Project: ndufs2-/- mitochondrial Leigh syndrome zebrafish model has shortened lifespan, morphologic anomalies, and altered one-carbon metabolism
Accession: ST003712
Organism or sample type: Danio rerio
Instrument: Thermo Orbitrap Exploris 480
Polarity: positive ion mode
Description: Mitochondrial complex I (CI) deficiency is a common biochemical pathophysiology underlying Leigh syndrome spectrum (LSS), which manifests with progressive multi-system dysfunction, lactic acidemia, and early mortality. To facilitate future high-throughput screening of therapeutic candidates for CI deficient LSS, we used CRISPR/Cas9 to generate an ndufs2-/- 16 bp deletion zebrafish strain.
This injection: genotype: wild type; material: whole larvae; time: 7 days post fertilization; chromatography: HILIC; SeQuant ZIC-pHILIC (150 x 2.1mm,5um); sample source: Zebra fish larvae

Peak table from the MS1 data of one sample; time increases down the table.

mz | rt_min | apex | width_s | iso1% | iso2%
126.066 | 4.84 | 1.2e5 | 23 | - | -
432.138 | 4.84 | 1.2e5 | 11 | - | -
334.049 | 4.84 | 1.2e5 | 17 | - | -
338.172 | 4.84 | 9.9e4 | 17 | - | -
234.152 | 4.84 | 8.9e4 | 31 | - | -
192.052 | 4.84 | 7.9e4 | 16 | - | -
394.068 | 4.84 | 7.1e4 | 13 | - | -
356.038 | 4.87 | 1.3e6 | 28 | 16 | 10
138.043 | 4.87 | 8.7e5 | 7 | - | -
529.170 | 4.87 | 2.3e5 | 20 | - | -
296.105 | 4.87 | 1.9e5 | 11 | - | -
657.138 | 4.87 | 1.8e5 | 26 | - | -
268.133 | 4.87 | 1.4e5 | 33 | - | -
555.156 | 4.87 | 1.4e5 | 11 | - | -
211.137 | 4.87 | 1.4e5 | 14 | - | -
278.095 | 4.87 | 1.2e5 | 20 | - | -
160.025 | 4.87 | 1.1e5 | 16 | - | -
464.218 | 4.87 | 1.0e5 | 26 | - | -
539.320 | 4.87 | 9.6e4 | 18 | - | -
218.135 | 4.87 | 9.0e4 | 14 | - | -
216.087 | 4.87 | 9.0e4 | 19 | - | -
176.011 | 4.87 | 8.9e4 | 14 | - | -
278.097 | 4.87 | 8.4e4 | 13 | - | -
160.037 | 4.87 | 7.8e4 | 10 | - | -
273.085 | 4.89 | 8.1e5 | 11 | 14 | -
169.134 | 4.89 | 1.8e5 | 44 | - | -
188.055 | 4.89 | 1.7e5 | 14 | - | -
197.001 | 4.89 | 1.6e5 | 53 | - | -
476.102 | 4.89 | 1.3e5 | 11 | - | -
454.120 | 4.89 | 8.3e4 | 7 | - | -
425.142 | 4.89 | 7.5e4 | 10 | - | -
555.168 | 4.92 | 6.2e5 | 13 | 18 | -
233.150 | 4.92 | 3.9e5 | 20 | - | -
533.186 | 4.92 | 3.4e5 | 11 | 23 | -
238.090 | 4.92 | 1.9e5 | 7 | - | -
454.108 | 4.92 | 1.0e5 | 13 | - | -
260.063 | 4.92 | 9.0e4 | 17 | - | -
238.099 | 4.92 | 8.5e4 | 14 | - | -
192.088 | 4.94 | 9.7e5 | 11 | 12 | -
220.083 | 4.94 | 9.4e5 | 11 | 9 | -
